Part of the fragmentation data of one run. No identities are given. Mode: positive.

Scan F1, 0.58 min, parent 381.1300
381.1262 999
297.1456 90
261.0856 285
219.0744 200
134.1198 47

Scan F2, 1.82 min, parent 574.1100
574.1173 93
514.0870 117
472.0764 447
454.0656 576
396.0597 135
347.0954 364
312.0381 138
307.0334 161
294.0283 217
289.0222 148
282.0283 107
279.0383 447
270.0294 142
261.0284 391
254.0325 95
252.0188 91
237.0282 829
219.0177 999
201.0069 175
189.0074 89
177.0070 125
170.9962 159
161.0122 96
158.9967 136
143.0014 93
128.9858 96
116.9858 107
98.9752 206

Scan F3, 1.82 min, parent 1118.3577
1110.0985 48
1028.2704 44
698.5160 43
519.3567 45
510.9870 52
327.8736 41
248.9662 39
242.0662 514
224.0556 999
220.2182 42
204.1281 45
196.0607 496
194.0450 174
181.0373 59
166.0493 150
85.0281 40

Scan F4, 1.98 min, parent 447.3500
297.8837 32
242.0661 174
224.0555 999
196.0605 643
181.0374 103
153.0547 61

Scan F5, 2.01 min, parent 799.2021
426.1009 999
396.0906 142
231.0476 424
203.0525 152
191.0555 118
185.0422 692

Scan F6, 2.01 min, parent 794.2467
242.0659 545
224.0555 999
212.0554 116
196.0605 596
194.0449 181
181.0370 108
166.0500 146
153.0547 43

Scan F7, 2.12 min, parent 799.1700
363.0604 143
345.0490 138
321.0485 66
307.0321 150
304.0128 230
294.0280 62
289.0241 251
279.0389 857
261.0276 577
245.0333 142
243.0173 116
237.0282 711
219.0179 999
203.0232 254
201.0074 337
198.9913 67
185.0119 572
182.9969 63
177.0070 493
170.9966 146
161.0121 192
158.9966 760
143.0014 251
128.9859 219
116.9858 163
110.9754 183
98.9751 349
84.9598 72

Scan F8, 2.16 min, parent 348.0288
325.0120 63
307.0005 231
283.9852 39
265.9739 327
255.9902 444
239.9952 449
237.9797 353
230.9939 51
225.9787 44
222.9570 62
221.9851 254
212.9847 147
212.0009 217
209.9849 999
200.0008 48
181.9898 528
151.9788 182
90.9476 48
87.8620 35
86.8729 39

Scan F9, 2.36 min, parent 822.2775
256.0813 237
226.0710 59
225.0631 77
224.0554 381
196.0604 999
194.0448 102
181.0368 136
166.0499 318
153.0545 67
137.0470 37

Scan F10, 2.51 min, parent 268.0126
268.0126 341
258.0284 34
240.0181 77
189.0364 82
186.1123 64
172.0970 39
120.9810 71
102.9703 184
84.9598 999

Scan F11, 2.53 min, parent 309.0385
286.0539 49
286.0240 257
277.0510 215
268.0421 67
268.0134 770
258.0280 127
250.0016 34
240.0175 188
227.0102 42
212.0393 570
203.0340 469
189.0364 386
181.1112 40
180.0307 45
170.0815 123
166.0502 133
166.0335 64
165.0422 135
162.0076 72
143.9968 33
138.0549 36
117.0917 30
112.0395 48
102.9704 149
84.9598 999

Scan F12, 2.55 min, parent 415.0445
401.2292 42
369.0745 219
326.2365 47
286.0228 350
268.0126 809
267.0284 58
258.0285 55
240.0177 221
223.9885 37
198.8275 36
139.1035 39
102.9702 165
95.0157 35
84.9598 999
79.8927 34

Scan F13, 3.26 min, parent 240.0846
240.0837 267
203.1836 35
172.0969 999
158.0814 287
87.0441 712

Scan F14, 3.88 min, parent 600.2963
525.2614 55
453.2419 999
384.1716 234
368.2261 82
350.2149 168
344.1405 85
282.1517 243
270.1039 94
242.1210 123
231.0444 86
168.0840 85
109.1011 46
107.0852 48
81.0701 60

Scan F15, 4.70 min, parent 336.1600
336.1561 194
242.1383 56
136.0524 999
124.1122 277
123.1168 125

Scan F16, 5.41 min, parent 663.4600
663.4524 145
607.3919 326
551.3289 580
534.3640 32
519.2262 35
495.2658 999
439.2026 605
383.1398 347
327.0774 308

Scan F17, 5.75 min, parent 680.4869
663.4509 324
607.3908 463
564.5153 58
551.3299 527
495.2662 999
493.1323 61
489.9484 65
439.2024 438
410.8678 60
383.1421 130
184.0734 89
167.0903 57
120.1226 49

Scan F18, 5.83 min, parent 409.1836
204.0877 221
172.1155 999
116.0529 709

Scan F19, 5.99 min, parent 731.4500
731.4608 999
602.5240 270
475.2186 206
453.2373 75
421.8107 41
325.2086 36
301.2119 60
156.9639 185
137.0833 35
124.9375 37

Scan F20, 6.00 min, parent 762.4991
762.5030 321
719.4576 226
621.4899 457
599.5059 115
455.3770 69
365.2777 61
278.2518 63
261.8727 68
210.0455 60
201.9486 69
196.1313 53
185.0770 71
184.0733 611
164.0082 749
138.1676 48
120.9662 999
81.0700 114

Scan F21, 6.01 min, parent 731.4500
731.4600 999
602.5249 392
575.1443 51
475.2210 291
453.2376 103
301.2086 55
273.8517 66
250.9538 50
156.9636 217
121.1008 59
85.9288 42
78.9229 48

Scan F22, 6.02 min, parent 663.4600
663.4639 129
607.3898 291
551.3273 731
495.2653 635
439.2610 49
439.2033 999
383.1397 640
327.0779 420
256.2571 31
245.3085 33
127.9433 31

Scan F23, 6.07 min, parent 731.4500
650.6383 188
602.5234 999
475.2193 242
453.2344 234
451.2186 188
380.7611 190
325.2108 211
324.3212 168
196.9948 256
156.9638 800

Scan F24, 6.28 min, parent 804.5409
804.5482 140
745.4757 135
736.5339 999
621.4858 306
599.5047 35
146.9818 461
86.0964 200
81.0701 38

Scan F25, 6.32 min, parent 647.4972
647.4942 999
591.3581 166
535.2947 194
479.2335 136
435.0921 23
423.1714 104
391.2448 141
367.1098 36
335.2181 176
97.1216 20

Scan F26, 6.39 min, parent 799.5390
799.5341 999
731.4623 371
521.3052 176
519.2913 201
475.2203 35
263.2535 43
262.2519 146
238.9399 29
156.9634 44
102.9537 32

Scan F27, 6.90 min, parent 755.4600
755.4592 999
651.1132 47
475.2214 207
453.2368 107
325.2104 202
256.1495 45
201.8444 50
164.9225 60
156.9639 209

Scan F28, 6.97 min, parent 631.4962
631.4925 417
586.4394 561
530.3763 513
474.3132 999
418.2508 403
362.1865 193
306.1236 80

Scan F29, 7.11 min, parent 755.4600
755.4594 999
595.1494 45
528.1094 46
480.9402 53
475.2202 232
453.2396 61
411.2595 55
388.1217 45
325.2100 284
169.0215 47
167.8324 36
166.0544 39
156.9639 164
83.0880 36

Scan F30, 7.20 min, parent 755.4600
755.4604 999
475.2195 282
469.6510 55
453.2383 66
356.1473 44
325.2112 270
156.9641 223

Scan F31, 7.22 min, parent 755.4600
755.4609 999
475.2209 238
453.2376 128
325.2101 194
191.0750 37
180.8458 35
156.9637 196

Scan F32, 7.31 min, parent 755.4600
755.4594 999
609.9038 35
475.2184 194
453.2376 75
426.3632 42
415.3451 32
325.2106 214
228.8091 32
226.2018 32
156.9639 167
96.0039 28

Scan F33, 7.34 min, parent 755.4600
755.4600 999
475.2182 200
325.2108 194
156.9633 229
124.9373 60

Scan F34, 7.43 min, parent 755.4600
755.4605 999
540.4958 38
514.0877 40
486.1147 38
475.2216 257
453.2379 140
325.2104 253
261.0436 37
196.9951 42
160.9665 29
156.9636 147

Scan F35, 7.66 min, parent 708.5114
663.4546 460
607.3918 610
551.3287 534
497.2724 33
495.2661 999
439.2037 524
383.1413 261
327.0778 117

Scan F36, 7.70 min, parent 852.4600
784.4869 999
575.5044 113
504.2462 122
461.2046 140
439.2225 176
325.2116 132
185.9903 94
176.9921 37
167.9799 273
142.9478 33
124.9375 111

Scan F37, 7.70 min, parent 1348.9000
899.6805 70
839.3678 75
804.5461 103
738.0135 83
686.4381 879
685.4347 999
571.0875 69
279.0120 62
146.9821 69

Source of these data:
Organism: Zea mays
Instrument: Q-Exactive
Preparation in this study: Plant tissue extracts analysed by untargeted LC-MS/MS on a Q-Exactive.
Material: root
Time: time point T2
Treatment: uninoculated control
Dataset: Corn Time Laps II
